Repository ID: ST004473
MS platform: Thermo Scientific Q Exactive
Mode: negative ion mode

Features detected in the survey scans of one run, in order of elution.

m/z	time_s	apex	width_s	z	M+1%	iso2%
96.933	1018	1.1e5	7	-	-	-
96.985	1018	9.1e4	93	-	-	-
128.045	1018	4.1e4	102	-	-	-
96.939	1019	3.6e5	4	-	-	-
196.910	1019	4.7e4	41	-	-	-
140.986	1019	5.5e4	96	-	-	-
130.061	1019	7.6e4	3	-	-	-
91.030	1019	4.1e4	2	-	-	-
95.976	1020	1.0e5	59	-	-	-
275.872	1020	8.4e4	64	-	-	-
197.049	1020	8.3e4	111	-	-	-
270.926	1020	8.0e4	42	-	-	-
154.947	1020	1.2e5	2	-	-	-
96.933	1020	1.1e5	2	-	-	-
330.902	1020	1.1e5	54	-	-	-
274.880	1020	6.8e4	40	-	-	-
380.869	1020	4.1e4	16	-	-	-
140.963	1021	1.5e5	3	-	-	-
221.067	1022	6.0e4	16	-	-	-
94.952	1022	1.2e5	4	-	-	-
91.030	1022	6.1e4	1	-	-	-
119.085	1022	4.1e4	5	-	-	-
97.006	1022	1.1e5	3	-	-	-
130.061	1022	6.8e4	2	-	-	-
155.075	1022	5.0e4	10	-	-	-
141.081	1022	4.5e4	6	-	-	-
294.994	1023	1.2e5	44	-	-	-
196.903	1023	1.1e5	50	-	-	-
256.950	1023	4.4e4	96	-	-	-
101.061	1023	2.3e5	64	-	-	-
227.005	1023	2.2e5	121	-	-	-
273.883	1023	1.6e5	41	-	-	-
348.912	1023	1.0e5	51	1	17	-
198.954	1024	4.0e4	14	-	-	-
118.995	1024	1.2e5	6	-	-	-
78.937	1024	5.4e4	8	-	-	-
174.954	1025	5.7e4	69	-	-	-
137.028	1025	4.0e4	100	-	-	-
96.933	1025	1.1e5	4	-	-	-
118.985	1025	4.4e4	12	-	-	-
